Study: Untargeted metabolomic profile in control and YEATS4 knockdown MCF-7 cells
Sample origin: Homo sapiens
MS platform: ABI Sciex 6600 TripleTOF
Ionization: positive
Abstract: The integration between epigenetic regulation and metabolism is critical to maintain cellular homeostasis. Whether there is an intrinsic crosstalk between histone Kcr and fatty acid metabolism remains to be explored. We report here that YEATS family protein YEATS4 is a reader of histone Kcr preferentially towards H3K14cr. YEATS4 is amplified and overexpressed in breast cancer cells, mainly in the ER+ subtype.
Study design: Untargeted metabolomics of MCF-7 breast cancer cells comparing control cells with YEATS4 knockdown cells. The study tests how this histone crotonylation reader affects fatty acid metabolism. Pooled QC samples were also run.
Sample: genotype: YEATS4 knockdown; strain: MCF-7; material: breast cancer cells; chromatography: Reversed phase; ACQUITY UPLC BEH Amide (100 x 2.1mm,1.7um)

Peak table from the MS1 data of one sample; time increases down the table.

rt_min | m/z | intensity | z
0.82 | 746.601 | 1.4e5 | 1
0.82 | 246.251 | 4.2e4 | 1
0.82 | 728.550 | 3.0e4 | 1
0.82 | 290.281 | 3.0e4 | 1
0.82 | 716.549 | 2.3e4 | 1
0.83 | 732.584 | 2.1e6 | 1
0.83 | 730.570 | 1.7e6 | 1
0.83 | 718.569 | 1.7e5 | 1
0.86 | 123.060 | 2.9e6 | 1
0.87 | 80.051 | 8.6e4 | 1
0.87 | 78.035 | 1.8e4 | 1
0.88 | 300.301 | 1.7e4 | 1
0.89 | 282.288 | 1.9e4 | 1
1.08 | 288.301 | 1.7e4 | 1
1.12 | 274.285 | 7.1e5 | 1
1.18 | 130.090 | 4.4e4 | 1
1.39 | 782.604 | 1.5e5 | 1
1.40 | 298.108 | 2.0e5 | 1
1.40 | 766.570 | 2.2e4 | -
1.41 | 780.588 | 1.8e5 | 1
1.46 | 778.572 | 4.9e4 | 1
1.48 | 250.103 | 3.0e4 | 1
1.49 | 786.635 | 1.6e5 | 1
1.49 | 785.623 | 5.9e4 | -
1.51 | 754.570 | 7.4e4 | 1
1.51 | 738.537 | 1.9e4 | 1
1.51 | 784.619 | 1.3e5 | -
1.51 | 153.070 | 2.0e4 | -
1.55 | 244.272 | 2.0e4 | 1
1.57 | 772.617 | 3.7e4 | 1
1.60 | 752.553 | 2.6e4 | 1
1.61 | 758.603 | 1.4e6 | 1
1.62 | 756.586 | 1.9e5 | 1
1.63 | 744.586 | 1.2e5 | 1
1.63 | 746.601 | 1.1e5 | 1
1.69 | 732.586 | 2.1e6 | 1
1.69 | 150.059 | 4.1e4 | 1
1.71 | 730.571 | 1.8e6 | 1
1.72 | 168.070 | 1.9e4 | -
1.74 | 718.569 | 2.7e5 | 1
1.74 | 716.553 | 2.9e4 | 1
1.78 | 728.552 | 2.4e4 | -
1.79 | 704.554 | 2.7e6 | 1
1.79 | 702.535 | 6.9e4 | 1
1.80 | 726.535 | 3.4e4 | 1
1.80 | 688.520 | 2.1e4 | 1
1.82 | 692.552 | 9.6e4 | 1
1.82 | 690.535 | 3.1e4 | 1
1.85 | 678.537 | 7.5e5 | 1
1.86 | 676.520 | 7.4e4 | 1
1.89 | 304.310 | 2.2e4 | 1
2.01 | 226.189 | 8.1e4 | 1
2.01 | 244.200 | 2.0e4 | -
2.06 | 832.621 | 1.0e5 | 1
2.06 | 415.272 | 3.2e4 | 1
2.07 | 808.622 | 2.9e5 | 1
2.07 | 862.668 | 3.1e4 | 1
2.07 | 167.098 | 2.3e4 | -
2.08 | 806.605 | 2.0e5 | 1
2.08 | 834.637 | 7.6e4 | 1
2.08 | 804.589 | 7.4e4 | 1
2.09 | 780.589 | 3.1e5 | 1
2.09 | 782.604 | 2.9e5 | 1
2.11 | 778.572 | 8.4e4 | 1
2.11 | 768.585 | 1.9e4 | 1
2.12 | 786.635 | 3.4e5 | 1
2.12 | 784.618 | 2.3e5 | 1
2.12 | 754.569 | 1.1e5 | 1
2.13 | 772.618 | 6.0e4 | 1
2.13 | 766.571 | 4.4e4 | 1
2.14 | 758.604 | 1.9e6 | 1
2.14 | 756.586 | 2.3e5 | 1
2.14 | 230.257 | 1.3e5 | 1
2.14 | 764.555 | 2.3e4 | 1
2.15 | 746.600 | 1.3e5 | 1
2.15 | 744.586 | 1.2e5 | 1
2.15 | 738.537 | 2.9e4 | 1
2.17 | 732.586 | 2.5e6 | 1
2.17 | 730.571 | 1.9e6 | 1
2.17 | 752.552 | 4.4e4 | 1
2.18 | 718.571 | 2.5e5 | 1
2.18 | 740.552 | 1.8e4 | 1
2.19 | 704.554 | 2.5e6 | 1
2.19 | 728.550 | 2.4e4 | 1
2.20 | 726.535 | 6.0e4 | 1
2.20 | 702.536 | 5.1e4 | 1
2.20 | 716.553 | 3.8e4 | 1
2.21 | 692.552 | 8.6e4 | 1
2.21 | 690.536 | 2.9e4 | 1
2.22 | 678.537 | 6.6e5 | 1
2.22 | 676.519 | 6.0e4 | 1
2.22 | 688.521 | 3.1e4 | 1
2.22 | 700.519 | 2.7e4 | 1
2.27 | 252.120 | 1.5e5 | 1
2.27 | 136.067 | 1.1e5 | -
2.28 | 266.098 | 1.9e4 | 1
2.29 | 318.313 | 1.8e4 | 1
2.30 | 230.257 | 1.0e5 | 1
2.31 | 339.303 | 2.3e4 | 1
2.34 | 331.219 | 2.4e5 | 1
2.35 | 428.389 | 2.4e4 | 1
2.35 | 353.201 | 1.7e4 | 1
2.38 | 426.376 | 1.5e5 | 1
2.43 | 400.359 | 1.6e5 | 1
2.45 | 398.342 | 7.4e4 | 1
2.49 | 136.067 | 3.8e6 | 1
2.49 | 119.039 | 1.3e5 | 1
2.50 | 436.372 | 2.5e4 | 1
2.52 | 428.388 | 1.9e4 | 1
2.53 | 434.357 | 1.2e5 | 1
2.53 | 372.326 | 6.1e4 | 1
2.54 | 426.374 | 7.9e4 | 1
2.54 | 725.585 | 4.0e4 | 1
2.54 | 723.570 | 3.3e4 | 1
2.55 | 508.396 | 1.9e4 | -
2.56 | 703.605 | 8.9e4 | 1
2.56 | 701.588 | 7.5e4 | 1
2.57 | 113.038 | 1.9e5 | 1
2.57 | 408.341 | 1.0e5 | 1
2.57 | 400.359 | 9.4e4 | 1
2.57 | 675.574 | 8.6e4 | 1
2.57 | 245.085 | 2.1e4 | 1
2.58 | 480.364 | 4.1e4 | 1
2.59 | 398.342 | 5.5e4 | 1
2.59 | 705.616 | 1.7e4 | -
2.60 | 331.219 | 2.3e5 | 1
2.62 | 137.050 | 2.9e6 | 1
2.62 | 110.038 | 3.1e4 | -
2.63 | 372.326 | 4.4e4 | 1
2.63 | 436.372 | 2.0e4 | 1
2.64 | 114.070 | 5.5e5 | 1
2.64 | 159.033 | 1.8e5 | 1
2.64 | 295.078 | 2.8e4 | 1
2.64 | 435.361 | 1.8e4 | -
2.64 | 250.114 | 1.7e4 | -
2.66 | 404.159 | 1.6e5 | 1
2.66 | 703.602 | 2.9e4 | 1
2.66 | 544.358 | 2.1e4 | -
2.68 | 268.115 | 1.4e7 | 1
2.68 | 267.298 | 2.6e4 | -
2.69 | 408.338 | 5.2e4 | 1
2.69 | 675.570 | 1.9e4 | 1
2.71 | 480.364 | 2.1e4 | -
2.72 | 543.209 | 2.5e4 | 1
2.73 | 550.409 | 4.3e4 | 1
2.73 | 238.117 | 2.9e4 | 1
2.73 | 192.108 | 2.0e4 | -
2.74 | 494.342 | 1.3e5 | 1
2.74 | 372.091 | 4.1e4 | 1
2.75 | 525.393 | 4.4e4 | -
2.75 | 466.350 | 2.1e4 | 1
2.77 | 480.327 | 3.2e4 | -
2.78 | 522.378 | 7.4e5 | 1
2.79 | 510.376 | 4.4e4 | 1
2.79 | 520.361 | 3.1e4 | 1
2.79 | 144.085 | 2.4e4 | -
2.80 | 508.361 | 2.6e4 | 1
2.81 | 146.122 | 7.7e4 | 1
2.82 | 496.361 | 2.0e6 | 1
2.82 | 550.410 | 5.4e4 | 1
2.84 | 494.345 | 4.4e5 | 1
2.86 | 522.379 | 7.3e5 | 1
2.86 | 482.344 | 9.1e4 | 1
2.87 | 277.129 | 1.8e4 | 1
2.89 | 480.330 | 2.0e5 | 1
2.91 | 496.361 | 1.8e6 | 1
2.91 | 468.329 | 3.9e5 | 1
2.91 | 376.205 | 1.8e4 | 1
2.94 | 454.313 | 6.8e4 | 1
2.98 | 354.160 | 2.7e4 | 1
3.00 | 110.069 | 3.4e5 | 1
3.00 | 185.104 | 1.1e5 | 1
3.00 | 82.073 | 2.7e4 | -
3.04 | 452.296 | 3.2e4 | 1
3.05 | 268.115 | 3.8e5 | 1
3.05 | 284.111 | 5.5e4 | 1
3.06 | 136.067 | 7.9e4 | -
3.09 | 144.070 | 1.8e4 | -
3.22 | 275.154 | 8.3e4 | 1
3.22 | 112.054 | 2.1e4 | -
3.33 | 166.092 | 4.4e4 | -
3.33 | 317.124 | 2.1e4 | 1
3.34 | 295.141 | 4.0e4 | 1
3.39 | 260.197 | 3.1e5 | 1
3.40 | 137.051 | 5.4e5 | 1
3.40 | 291.082 | 1.8e5 | 1
3.40 | 559.175 | 1.1e5 | 1
3.40 | 307.057 | 1.0e5 | 1
3.40 | 269.099 | 9.3e4 | 1
3.40 | 327.155 | 2.4e4 | -
3.42 | 124.043 | 8.6e4 | 1
3.49 | 256.974 | 3.6e4 | 1
3.50 | 152.063 | 4.2e5 | 1
3.50 | 174.045 | 9.2e4 | 1
3.50 | 325.101 | 2.0e4 | 1
3.50 | 135.035 | 1.9e4 | -
3.50 | 190.019 | 1.8e4 | 1
3.53 | 207.121 | 2.7e4 | -
3.55 | 210.119 | 1.9e4 | 1
3.55 | 170.124 | 1.8e4 | 1
3.59 | 283.127 | 5.2e4 | 1
3.60 | 272.196 | 2.1e4 | 1
3.61 | 265.116 | 7.4e4 | -
3.61 | 271.085 | 3.7e4 | 1
3.63 | 128.990 | 2.1e4 | 1
3.64 | 170.018 | 1.9e4 | 1
3.67 | 200.055 | 4.6e5 | 1
3.67 | 154.048 | 3.9e5 | 1
3.67 | 118.068 | 2.4e4 | -
3.68 | 304.223 | 1.8e4 | 1
3.70 | 266.149 | 4.7e4 | -
3.72 | 246.180 | 2.9e6 | 1
3.72 | 187.103 | 4.5e4 | 1
3.75 | 266.085 | 4.1e4 | 1
3.76 | 487.198 | 4.1e5 | 1
3.76 | 112.054 | 1.6e5 | 1
3.76 | 244.103 | 1.3e5 | 1
3.76 | 509.182 | 2.4e4 | 1
3.79 | 173.134 | 3.4e4 | 1
3.87 | 244.164 | 2.9e4 | -
3.88 | 256.974 | 2.1e4 | -
3.92 | 166.093 | 1.4e6 | 1
3.92 | 103.057 | 2.7e5 | 1
3.92 | 369.127 | 1.9e5 | 1
3.92 | 264.064 | 4.4e4 | 1
3.92 | 204.040 | 3.9e4 | -
3.92 | 77.040 | 2.1e4 | 1
3.92 | 91.056 | 1.8e4 | 1
3.92 | 534.212 | 1.8e4 | 1
3.93 | 120.085 | 3.3e6 | 1
3.93 | 188.078 | 1.1e6 | 1
3.93 | 205.105 | 3.0e5 | 1
3.93 | 146.064 | 8.8e4 | 1
3.93 | 408.140 | 6.0e4 | 1
3.93 | 149.064 | 5.2e4 | 1
3.93 | 118.068 | 4.2e4 | -
3.93 | 159.097 | 3.8e4 | 1
3.93 | 131.053 | 3.8e4 | -
3.93 | 144.085 | 3.3e4 | 1
3.93 | 132.084 | 2.5e4 | 1
3.93 | 447.152 | 2.4e4 | 1
3.93 | 611.172 | 2.1e4 | -
3.93 | 79.056 | 1.9e4 | 1
3.93 | 107.052 | 1.9e4 | 1
3.95 | 232.163 | 7.4e6 | 1
3.95 | 463.320 | 1.2e5 | 1
3.96 | 173.087 | 9.1e4 | 1
3.96 | 254.145 | 2.0e4 | -
4.00 | 256.974 | 2.7e4 | 1
4.04 | 335.141 | 3.2e4 | 1
4.04 | 211.083 | 2.7e4 | -
4.05 | 132.107 | 6.6e5 | 1
4.05 | 86.100 | 5.9e5 | 1
4.05 | 301.156 | 2.2e5 | 1
4.05 | 244.089 | 1.1e5 | 1
4.05 | 470.203 | 2.7e4 | 1
4.05 | 135.125 | 2.1e4 | -
4.05 | 319.166 | 1.8e4 | -
4.05 | 235.604 | 1.8e4 | 2
4.05 | 222.105 | 1.7e4 | 1
4.06 | 306.095 | 8.2e5 | 1
4.06 | 322.068 | 4.1e5 | 1
4.06 | 152.063 | 3.1e5 | 1
4.06 | 284.111 | 1.6e5 | 1
4.06 | 589.198 | 8.4e4 | 1
4.06 | 104.110 | 2.1e4 | 1
4.12 | 546.355 | 4.6e4 | 1
4.12 | 158.123 | 3.0e4 | -
4.17 | 223.117 | 1.9e4 | 1
4.19 | 256.974 | 2.8e4 | -
4.21 | 243.192 | 2.7e4 | 1
4.23 | 86.100 | 4.8e5 | 1
4.23 | 132.106 | 4.4e5 | 1
4.23 | 301.156 | 2.0e5 | 1
4.23 | 230.078 | 9.4e4 | 1
4.23 | 470.203 | 2.8e4 | 1
4.23 | 319.166 | 2.0e4 | -
4.23 | 235.605 | 2.0e4 | -
4.23 | 69.071 | 1.8e4 | -
4.23 | 214.100 | 1.7e4 | 1
4.23 | 361.179 | 1.7e4 | 1
4.23 | 170.055 | 1.7e4 | 1
4.24 | 104.111 | 2.2e6 | 1
4.24 | 221.194 | 2.5e5 | 1
4.25 | 118.090 | 3.2e5 | 1
4.26 | 220.127 | 3.6e5 | -
4.26 | 242.109 | 4.2e4 | -
4.26 | 258.075 | 3.3e4 | -
4.26 | 202.115 | 3.1e4 | 1
4.33 | 212.083 | 2.6e4 | 1
4.34 | 218.148 | 4.2e6 | 1
4.34 | 159.070 | 1.0e5 | 1
4.34 | 435.287 | 4.6e4 | 1
4.34 | 321.250 | 4.2e4 | -
4.34 | 316.118 | 1.7e4 | 1
4.36 | 150.063 | 2.1e5 | 1
4.36 | 337.069 | 6.1e4 | -
4.36 | 188.012 | 4.9e4 | 1
4.36 | 319.112 | 4.0e4 | -
4.36 | 229.039 | 1.9e4 | -
4.36 | 353.098 | 1.9e4 | 1
4.37 | 133.036 | 1.5e5 | 1
4.37 | 248.035 | 4.3e4 | 1
4.44 | 256.974 | 5.2e4 | -
4.44 | 328.051 | 1.9e4 | 1
4.45 | 140.006 | 3.1e4 | -
4.49 | 98.979 | 1.2e5 | -
4.49 | 198.095 | 5.4e4 | 1
4.58 | 288.995 | 6.0e4 | 1
4.58 | 163.974 | 4.6e4 | -
4.60 | 126.027 | 1.2e6 | 1
4.60 | 501.087 | 1.3e5 | 1
4.60 | 251.047 | 1.2e5 | -
4.60 | 626.108 | 9.4e4 | 1
4.60 | 414.015 | 7.4e4 | 1
4.60 | 108.014 | 6.1e4 | -
4.60 | 395.042 | 4.2e4 | -
4.60 | 376.066 | 3.6e4 | -
4.60 | 751.127 | 3.3e4 | 1
4.60 | 876.148 | 2.3e4 | -
4.60 | 773.110 | 2.2e4 | 1
4.63 | 345.056 | 2.2e4 | -
4.64 | 182.088 | 8.4e5 | 1
4.64 | 165.061 | 7.0e5 | 1
4.64 | 136.080 | 6.6e5 | 1
4.64 | 305.137 | 6.1e5 | 1
4.64 | 123.049 | 2.2e5 | 1
4.64 | 119.053 | 1.3e5 | -
4.64 | 147.049 | 1.2e5 | 1
4.64 | 91.057 | 5.5e4 | 1
4.64 | 95.051 | 2.8e4 | 1
4.64 | 401.119 | 2.7e4 | -
4.64 | 280.060 | 2.4e4 | 1
4.65 | 268.138 | 3.7e4 | -
4.65 | 337.120 | 2.3e4 | 1
4.65 | 113.003 | 2.3e4 | -
4.65 | 273.122 | 2.2e4 | 1
4.65 | 216.062 | 1.9e4 | -
4.65 | 284.111 | 1.6e4 | -
4.66 | 72.083 | 4.6e5 | 1
4.66 | 118.090 | 2.6e5 | -
4.66 | 285.088 | 7.5e4 | -
4.66 | 349.085 | 4.0e4 | -
4.68 | 241.089 | 7.8e4 | -
4.68 | 130.054 | 4.7e4 | -
4.68 | 219.106 | 4.6e4 | -
4.68 | 401.256 | 2.2e4 | 1
4.70 | 229.164 | 9.4e4 | -
4.75 | 241.164 | 1.4e5 | 1
4.76 | 204.132 | 5.0e6 | 1
4.76 | 407.255 | 1.1e5 | -
4.76 | 145.053 | 7.7e4 | 1
4.76 | 85.030 | 3.1e4 | -
4.77 | 144.106 | 1.9e4 | -
4.78 | 262.175 | 6.0e4 | 1
4.80 | 188.080 | 9.8e4 | 1
4.81 | 309.149 | 8.0e4 | 1
4.85 | 269.092 | 8.4e4 | 1
4.85 | 384.159 | 6.4e4 | 1
4.85 | 214.046 | 3.8e4 | 1
4.86 | 116.075 | 1.4e6 | 1
4.86 | 70.067 | 6.0e5 | 1
4.86 | 368.181 | 1.7e4 | 1
4.92 | 120.105 | 2.1e4 | 1
5.01 | 314.800 | 3.2e4 | -
5.03 | 191.988 | 2.6e4 | -
5.03 | 194.005 | 1.7e4 | -
5.06 | 176.882 | 6.5e5 | 1
5.06 | 234.927 | 2.8e5 | 1
5.06 | 136.945 | 2.4e5 | 1
5.06 | 332.908 | 1.1e5 | 1
5.06 | 290.895 | 6.2e4 | -
5.06 | 372.844 | 4.6e4 | 1
5.06 | 192.913 | 4.0e4 | -
5.06 | 470.825 | 3.8e4 | 1
5.06 | 94.932 | 3.5e4 | -
5.06 | 330.831 | 3.1e4 | 1
5.06 | 568.807 | 2.6e4 | 1
5.06 | 570.793 | 2.2e4 | 1
5.06 | 528.869 | 2.1e4 | 1
5.06 | 274.862 | 1.7e4 | -
5.07 | 693.302 | 4.5e4 | 1
5.15 | 124.091 | 3.0e4 | 1
5.17 | 120.105 | 1.9e4 | 1
5.18 | 516.336 | 3.2e4 | 1
5.18 | 161.098 | 3.1e4 | 1
5.19 | 117.070 | 2.7e4 | -
5.20 | 70.067 | 3.5e4 | 1
5.23 | 116.075 | 7.0e4 | -
5.24 | 131.123 | 6.0e4 | 1
5.24 | 114.095 | 5.3e4 | 1
5.24 | 72.083 | 1.8e4 | 1
5.30 | 417.264 | 2.2e5 | 1
5.30 | 187.115 | 9.8e4 | -
5.33 | 170.124 | 5.6e4 | 1
5.36 | 110.030 | 3.1e4 | -
5.38 | 86.063 | 2.0e4 | -
5.39 | 351.083 | 4.3e4 | 1
5.41 | 203.146 | 7.9e4 | -
5.42 | 90.058 | 1.8e5 | 1
